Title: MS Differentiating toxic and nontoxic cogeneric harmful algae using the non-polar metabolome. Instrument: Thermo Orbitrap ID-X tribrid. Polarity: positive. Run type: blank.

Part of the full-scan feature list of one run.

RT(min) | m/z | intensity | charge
6.70 | 1513.481 | 1.2e5 | 1
6.70 | 393.291 | 9.2e4 | -
6.70 | 1473.433 | 8.3e4 | -
6.70 | 660.614 | 8.1e4 | 1
6.70 | 1447.356 | 7.6e4 | 1
6.70 | 947.286 | 5.1e4 | 1
6.71 | 933.270 | 3.6e5 | 1
6.71 | 920.776 | 1.7e5 | 1
6.71 | 610.661 | 9.3e4 | 1
6.71 | 1483.428 | 9.2e4 | -
6.71 | 1512.480 | 7.2e4 | -
6.71 | 523.556 | 6.7e4 | -
6.71 | 934.291 | 5.1e4 | -
6.72 | 964.802 | 1.4e5 | 1
6.72 | 778.590 | 9.9e4 | 1
6.72 | 239.225 | 8.4e4 | -
6.72 | 830.708 | 8.4e4 | 1
6.72 | 384.347 | 8.1e4 | -
6.72 | 685.436 | 7.7e4 | -
6.72 | 628.551 | 5.2e4 | -
6.73 | 506.420 | 1.3e5 | -
6.73 | 804.547 | 1.1e5 | -
6.73 | 637.635 | 9.5e4 | 1
6.73 | 548.467 | 6.5e4 | -
6.74 | 666.687 | 2.8e5 | 1
6.74 | 1144.347 | 1.6e5 | 1
6.74 | 783.575 | 1.1e5 | -
6.74 | 653.675 | 9.0e4 | -
6.75 | 534.452 | 1.1e5 | -
6.75 | 441.298 | 1.1e5 | 1
6.75 | 760.666 | 6.1e4 | -
6.75 | 352.898 | 5.7e4 | -
6.75 | 786.682 | 5.4e4 | 1
6.75 | 765.622 | 5.2e4 | -
6.76 | 1308.379 | 2.0e5 | 1
6.76 | 408.308 | 1.2e5 | -
6.76 | 1502.405 | 1.1e5 | 1
6.76 | 415.273 | 9.3e4 | -
6.76 | 1335.390 | 7.0e4 | 1
6.76 | 1531.415 | 6.9e4 | 1
6.76 | 1338.389 | 6.6e4 | -
6.77 | 704.776 | 5.8e4 | -
6.78 | 791.790 | 2.4e5 | 1
6.78 | 967.263 | 5.0e4 | -
6.78 | 216.923 | 1.2e5 | -
6.78 | 1586.498 | 8.4e4 | -
6.78 | 877.753 | 5.9e4 | -
6.79 | 647.459 | 4.4e5 | 1
6.79 | 1543.431 | 2.8e5 | 1
6.79 | 1587.499 | 1.3e5 | 1
6.79 | 846.293 | 1.3e5 | 1
6.79 | 723.531 | 8.8e4 | -
6.79 | 727.483 | 8.0e4 | 1
6.79 | 686.593 | 5.4e4 | -
6.79 | 1349.410 | 5.1e4 | 1
6.79 | 691.549 | 4.9e4 | -
6.80 | 1278.333 | 3.2e5 | 1
6.80 | 1305.344 | 1.3e5 | 1
6.80 | 1557.447 | 1.0e5 | 1
6.80 | 1522.376 | 8.9e4 | 1
6.80 | 473.439 | 8.8e4 | -
6.80 | 625.644 | 8.3e4 | -
6.80 | 705.501 | 7.4e4 | -
6.80 | 553.603 | 5.5e4 | -
6.81 | 530.527 | 9.1e4 | 1
6.81 | 1561.445 | 8.7e4 | 1
6.81 | 1320.359 | 8.5e4 | 1
6.81 | 552.583 | 6.1e4 | -
6.81 | 581.634 | 5.4e4 | -
6.82 | 722.527 | 2.0e5 | -
6.82 | 621.666 | 7.0e4 | -
6.82 | 635.681 | 6.0e4 | -
6.83 | 677.486 | 2.2e5 | -
6.83 | 450.358 | 1.0e5 | -
6.83 | 502.316 | 7.8e4 | -
6.83 | 352.321 | 6.4e4 | -
6.83 | 959.465 | 6.0e4 | 1
6.83 | 280.264 | 4.9e4 | -
6.84 | 279.159 | 5.2e5 | -
6.84 | 1009.804 | 4.6e5 | 1
6.84 | 341.305 | 2.3e5 | -
6.84 | 635.501 | 2.1e5 | 1
6.84 | 1284.053 | 1.8e5 | 1
6.84 | 361.222 | 1.8e5 | 1
6.84 | 642.603 | 1.6e5 | 1
6.84 | 1004.849 | 1.5e5 | 1
6.84 | 1274.024 | 1.3e5 | 1
6.84 | 597.545 | 1.3e5 | 1
6.84 | 658.579 | 1.1e5 | -
6.84 | 798.588 | 1.1e5 | -
6.84 | 1352.040 | 9.6e4 | 1
6.84 | 989.836 | 8.3e4 | -
6.84 | 746.477 | 8.0e4 | -
6.84 | 1233.042 | 7.1e4 | -
6.84 | 684.650 | 6.6e4 | 1
6.84 | 352.357 | 6.5e4 | -
6.84 | 616.588 | 6.2e4 | -
6.84 | 420.319 | 6.0e4 | -
6.84 | 700.626 | 6.0e4 | -
6.84 | 350.342 | 6.0e4 | -
6.84 | 378.249 | 5.5e4 | -
6.84 | 704.505 | 5.0e4 | -
6.85 | 1021.305 | 4.5e5 | 1
6.85 | 338.342 | 3.9e5 | -
6.85 | 755.502 | 3.6e5 | 1
6.85 | 1008.309 | 2.6e5 | 1
6.85 | 1382.398 | 2.6e5 | -
6.85 | 1033.305 | 2.4e5 | 1
6.85 | 1156.092 | 2.4e5 | 1
6.85 | 1218.366 | 2.3e5 | 1
6.85 | 927.849 | 2.3e5 | 1
6.85 | 721.596 | 2.1e5 | -
6.85 | 582.630 | 2.1e5 | 1
6.85 | 716.640 | 2.0e5 | 1
6.85 | 876.750 | 1.8e5 | 1
6.85 | 663.454 | 1.7e5 | 1
6.85 | 722.599 | 1.6e5 | -
6.85 | 534.561 | 1.5e5 | 1
6.85 | 313.274 | 1.5e5 | -
6.85 | 470.436 | 1.4e5 | -
6.85 | 1576.424 | 1.3e5 | 1
6.85 | 832.724 | 1.2e5 | -
6.85 | 388.342 | 1.1e5 | -
6.85 | 1134.110 | 1.1e5 | 1
6.85 | 823.490 | 9.5e4 | 1
6.85 | 736.543 | 9.0e4 | 1
6.85 | 663.535 | 8.4e4 | -
6.85 | 444.405 | 7.8e4 | -
6.85 | 681.498 | 7.6e4 | -
6.85 | 425.447 | 6.7e4 | -
6.85 | 749.486 | 6.5e4 | -
6.85 | 698.666 | 6.1e4 | -
6.85 | 354.337 | 6.0e4 | -
6.85 | 1343.015 | 6.0e4 | -
6.85 | 167.034 | 5.9e4 | -
6.85 | 1409.410 | 5.7e4 | 1
6.85 | 1246.377 | 5.6e4 | 1
6.85 | 846.864 | 4.9e4 | -
6.86 | 1383.399 | 4.0e5 | 1
6.86 | 787.849 | 3.0e5 | 1
6.86 | 559.554 | 2.8e5 | 1
6.86 | 680.480 | 2.2e5 | 1
6.86 | 610.661 | 1.7e5 | 1
6.86 | 752.565 | 1.7e5 | -
6.86 | 581.609 | 1.6e5 | 1
6.86 | 1596.396 | 1.2e5 | 1
6.86 | 891.477 | 1.1e5 | 1
6.86 | 393.291 | 1.1e5 | -
6.86 | 296.258 | 9.5e4 | -
6.86 | 652.708 | 9.0e4 | 1
6.86 | 813.461 | 7.4e4 | -
6.86 | 784.666 | 7.3e4 | -
6.86 | 1338.335 | 6.7e4 | 1
6.86 | 1027.452 | 6.7e4 | -
6.86 | 679.483 | 6.4e4 | -
6.86 | 512.504 | 5.3e4 | -
6.87 | 1618.451 | 4.5e5 | 1
6.87 | 650.692 | 4.5e5 | 1
6.87 | 664.708 | 3.7e5 | 1
6.87 | 563.587 | 3.1e5 | 1
6.87 | 1617.450 | 2.7e5 | -
6.87 | 1660.518 | 1.8e5 | 1
6.87 | 745.474 | 1.4e5 | -
6.87 | 678.489 | 1.1e5 | -
6.87 | 1599.434 | 9.9e4 | -
6.87 | 566.570 | 6.5e4 | -
6.87 | 717.796 | 5.7e4 | -
6.87 | 1614.368 | 5.4e4 | -
6.87 | 241.173 | 5.3e4 | -
6.88 | 1632.467 | 1.2e5 | 1
6.88 | 173.448 | 1.1e5 | -
6.88 | 447.347 | 9.8e4 | -
6.88 | 661.538 | 7.0e4 | -
6.88 | 881.448 | 7.0e4 | -
6.88 | 427.378 | 6.5e4 | -
6.88 | 706.744 | 6.4e4 | -
6.88 | 436.325 | 6.3e4 | -
6.88 | 1631.466 | 6.2e4 | -
6.88 | 514.483 | 5.6e4 | -
6.89 | 776.822 | 5.1e4 | -
6.90 | 585.569 | 6.2e4 | -
6.90 | 652.699 | 5.1e4 | -
6.90 | 1352.351 | 2.6e5 | 1
6.90 | 820.637 | 1.8e5 | 1
6.90 | 1379.362 | 1.2e5 | 1
6.90 | 906.846 | 8.4e4 | 1
6.90 | 624.629 | 5.8e4 | -
6.91 | 1650.442 | 7.9e4 | 1
6.92 | 1040.282 | 6.4e4 | 1
6.93 | 920.312 | 2.0e5 | -
6.93 | 1670.416 | 5.4e4 | 1
6.94 | 1456.417 | 2.1e5 | 1
6.94 | 921.312 | 1.9e5 | 1
6.94 | 1691.469 | 1.8e5 | 1
6.94 | 1706.485 | 9.4e4 | 1
6.94 | 1734.536 | 8.8e4 | 1
6.94 | 1483.429 | 5.7e4 | 1
6.94 | 1705.485 | 5.5e4 | -
6.95 | 1292.385 | 1.2e5 | 1
6.95 | 522.561 | 1.2e5 | 1
6.95 | 623.681 | 8.9e4 | -
6.95 | 305.157 | 5.7e4 | -
6.96 | 226.951 | 3.5e5 | -
6.98 | 1095.323 | 3.6e5 | 1
6.98 | 1107.324 | 1.7e5 | 1
6.98 | 1082.328 | 1.5e5 | 1
6.98 | 1724.461 | 5.9e4 | 1
6.98 | 1124.375 | 5.1e4 | -
6.99 | 760.863 | 5.2e4 | -
7.00 | 1453.382 | 5.4e4 | 1
7.01 | 1426.371 | 1.9e5 | 1
7.01 | 1810.555 | 1.7e5 | 1
7.01 | 1765.487 | 1.3e5 | 1
7.01 | 1808.555 | 6.5e4 | 1
7.01 | 1745.433 | 5.0e4 | 1
7.02 | 1780.503 | 5.3e4 | 1
7.03 | 819.821 | 3.1e5 | 1
7.03 | 621.629 | 8.9e4 | -
7.03 | 1530.436 | 1.8e5 | 1
7.03 | 708.734 | 1.2e5 | 1
7.03 | 722.750 | 9.6e4 | 1
7.03 | 1114.297 | 8.7e4 | 1
7.04 | 1366.403 | 1.4e5 | 1
7.05 | 1799.479 | 6.7e4 | 1
7.06 | 815.881 | 8.5e4 | 1
7.07 | 994.330 | 2.3e5 | 1
7.07 | 1839.506 | 7.5e4 | 1
7.07 | 1855.521 | 6.2e4 | 1
7.08 | 1884.574 | 9.7e4 | 1
7.08 | 1882.574 | 6.3e4 | -
7.09 | 633.543 | 1.1e5 | 1
7.10 | 1501.390 | 2.1e5 | 1
7.10 | 628.588 | 1.4e5 | 1
7.10 | 934.880 | 7.5e4 | 1
7.10 | 1530.399 | 5.4e4 | -
7.10 | 698.666 | 5.2e4 | -
7.11 | 1169.342 | 4.4e5 | 1
7.11 | 1156.347 | 2.1e5 | 1
7.11 | 1604.455 | 1.6e5 | 1
7.11 | 1181.342 | 1.5e5 | 1
7.11 | 1500.390 | 1.2e5 | -
7.11 | 173.449 | 8.8e4 | -
7.11 | 1198.394 | 8.0e4 | 1
7.11 | 558.558 | 6.4e4 | -
7.11 | 1113.291 | 6.3e4 | -
7.11 | 1571.468 | 4.9e4 | 1
7.12 | 715.546 | 4.9e5 | 1
7.12 | 607.566 | 4.0e5 | 1
7.12 | 1037.836 | 3.6e5 | 1
7.12 | 783.534 | 2.9e5 | 1
7.12 | 1267.172 | 2.6e5 | 1
7.12 | 341.305 | 1.5e5 | 1
7.12 | 919.509 | 1.0e5 | 1
7.12 | 383.363 | 7.7e4 | -
7.12 | 987.496 | 7.7e4 | 1
7.12 | 625.577 | 6.3e4 | -
7.12 | 851.521 | 6.2e4 | -
7.12 | 1032.879 | 6.1e4 | -
7.12 | 977.467 | 5.7e4 | -
7.12 | 841.492 | 5.3e4 | -
7.12 | 1017.867 | 5.3e4 | -
7.13 | 1441.423 | 1.5e5 | 1
7.13 | 663.533 | 1.4e5 | 1
7.13 | 705.517 | 1.3e5 | 1
7.13 | 773.505 | 9.9e4 | 1
7.13 | 909.480 | 7.8e4 | -
7.13 | 670.634 | 7.1e4 | -
7.13 | 712.682 | 6.8e4 | -
7.13 | 1055.483 | 5.5e4 | -
7.14 | 565.603 | 4.8e5 | 1
7.14 | 847.853 | 4.2e5 | 1
7.14 | 1440.422 | 8.2e4 | -
7.14 | 587.585 | 6.1e4 | -
7.15 | 1913.525 | 1.1e5 | 1
7.15 | 1957.593 | 8.2e4 | 1
7.15 | 748.791 | 5.5e4 | 1
7.15 | 1886.514 | 3.8e5 | -
7.15 | 462.343 | 1.0e5 | -
7.15 | 1189.320 | 9.3e4 | 1
7.15 | 449.330 | 9.2e4 | -
7.15 | 1188.319 | 6.8e4 | -
7.15 | 1928.540 | 5.0e4 | 1
7.16 | 393.291 | 9.3e4 | -
7.16 | 684.614 | 8.9e4 | 1
7.16 | 788.895 | 6.8e4 | -
7.19 | 1068.349 | 2.2e5 | 1
7.19 | 1575.409 | 1.7e5 | 1
7.19 | 1574.408 | 9.3e4 | -
7.20 | 1678.474 | 1.2e5 | 1
7.21 | 1243.361 | 3.8e5 | 1
7.21 | 1230.366 | 1.9e5 | 1
7.21 | 1233.364 | 1.3e5 | 1
7.21 | 1189.309 | 5.9e4 | -
7.21 | 1223.264 | 5.3e4 | -
7.21 | 1260.396 | 5.2e4 | -
7.21 | 1684.470 | 5.1e4 | -
7.22 | 1255.361 | 1.6e5 | 1
7.22 | 1272.413 | 1.4e5 | 1
7.22 | 1187.310 | 6.0e4 | -
7.22 | 598.848 | 5.5e4 | -
7.23 | 1960.533 | 2.9e5 | 1
7.23 | 1514.442 | 7.7e4 | 1
7.23 | 1988.546 | 7.6e4 | 1
7.23 | 732.617 | 5.9e4 | -
7.23 | 1225.263 | 5.3e4 | 1
7.23 | 1258.397 | 5.2e4 | -
7.24 | 744.654 | 1.5e5 | 1
7.24 | 772.685 | 1.1e5 | 1
7.24 | 478.844 | 6.7e4 | -
7.26 | 472.902 | 7.2e4 | -
7.26 | 546.831 | 6.7e4 | -
7.26 | 1262.337 | 5.9e4 | -
7.27 | 488.872 | 1.4e5 | -
7.27 | 1263.338 | 8.9e4 | 1
7.28 | 847.853 | 3.4e5 | 1
7.28 | 1753.493 | 1.4e5 | 1
7.28 | 1752.492 | 7.6e4 | -
7.29 | 393.291 | 6.9e4 | -
7.29 | 1648.427 | 6.5e4 | 1
7.30 | 628.375 | 4.9e4 | 1
7.32 | 1142.368 | 2.4e5 | 1
7.32 | 1589.461 | 1.3e5 | 1
7.32 | 1330.380 | 1.2e5 | 1
7.32 | 1588.459 | 5.7e4 | -
7.33 | 1346.431 | 2.2e5 | 1
7.33 | 1304.385 | 1.7e5 | 1
7.33 | 1298.283 | 1.2e5 | 1
7.33 | 1263.328 | 8.6e4 | -
7.33 | 589.517 | 8.3e4 | -
7.33 | 1329.380 | 8.3e4 | -
7.33 | 1281.308 | 8.1e4 | 1
7.33 | 1297.282 | 7.8e4 | -
7.33 | 1261.328 | 5.7e4 | -
7.33 | 1332.416 | 5.3e4 | 1
7.34 | 1317.379 | 4.0e5 | 1
7.34 | 1283.307 | 1.1e5 | 1
7.34 | 415.273 | 1.0e5 | -
7.34 | 450.358 | 8.2e4 | -
7.34 | 393.291 | 5.9e4 | -
7.37 | 1826.511 | 9.3e4 | 1
7.37 | 393.291 | 8.2e4 | -
7.37 | 760.822 | 7.5e4 | -
7.38 | 1337.357 | 6.9e4 | 1
7.38 | 1064.302 | 6.2e4 | 2
7.38 | 1722.445 | 5.0e4 | 1
7.41 | 661.574 | 1.7e5 | 1
7.41 | 656.619 | 1.5e5 | 1
7.41 | 875.884 | 1.4e5 | 1
7.41 | 1662.479 | 5.3e4 | 1
7.42 | 675.590 | 5.6e4 | -
7.43 | 1372.301 | 1.2e5 | 1
7.44 | 1391.398 | 3.2e5 | 1
7.44 | 1216.386 | 2.9e5 | 1
7.44 | 1421.451 | 2.2e5 | 1
7.44 | 1420.450 | 1.4e5 | -
7.44 | 173.448 | 9.1e4 | -
7.44 | 1356.327 | 8.7e4 | 1
7.44 | 1403.398 | 8.3e4 | 1
7.44 | 712.645 | 7.9e4 | -
7.44 | 1408.434 | 7.2e4 | 1
7.44 | 1335.347 | 6.6e4 | 1
7.45 | 173.449 | 7.2e4 | -
7.45 | 1382.402 | 5.7e4 | 1
7.46 | 540.889 | 9.9e4 | -
7.46 | 1900.529 | 8.8e4 | 1
7.46 | 558.857 | 6.3e4 | -
7.47 | 1371.301 | 1.2e5 | -
7.47 | 371.101 | 6.3e4 | -
7.47 | 1100.812 | 5.0e4 | 2
7.47 | 434.311 | 4.9e4 | -
7.49 | 609.666 | 9.6e4 | 1
7.49 | 522.561 | 7.9e4 | -
7.49 | 623.681 | 7.6e4 | 1
7.50 | 384.207 | 5.4e4 | -
7.51 | 336.326 | 5.1e4 | -
7.52 | 1737.498 | 7.2e4 | 1
7.53 | 1137.822 | 5.7e4 | 2
7.55 | 1291.406 | 4.3e5 | 1
7.55 | 1975.549 | 8.3e4 | 1
7.56 | 1466.418 | 4.7e5 | 1
7.56 | 1290.405 | 3.2e5 | -
7.56 | 1465.418 | 2.8e5 | -
7.56 | 1494.469 | 1.7e5 | 1
7.56 | 1478.418 | 1.1e5 | 1
7.56 | 692.835 | 1.0e5 | -
7.56 | 1477.418 | 7.6e4 | -
7.56 | 1481.455 | 7.1e4 | 1
7.56 | 1318.417 | 5.7e4 | 1
7.57 | 1445.320 | 1.5e5 | 1
7.57 | 1431.345 | 1.3e5 | 1
7.57 | 1409.366 | 6.2e4 | 1
7.57 | 770.851 | 5.7e4 | -
7.58 | 875.884 | 2.8e5 | 1
7.58 | 1430.346 | 8.5e4 | -
7.59 | 225.209 | 1.3e5 | -
7.59 | 1874.480 | 5.9e4 | 1
7.60 | 1871.483 | 5.6e4 | 1
7.62 | 1174.831 | 6.7e4 | 2
7.63 | 366.264 | 1.3e5 | -
7.66 | 1545.432 | 9.3e4 | 1
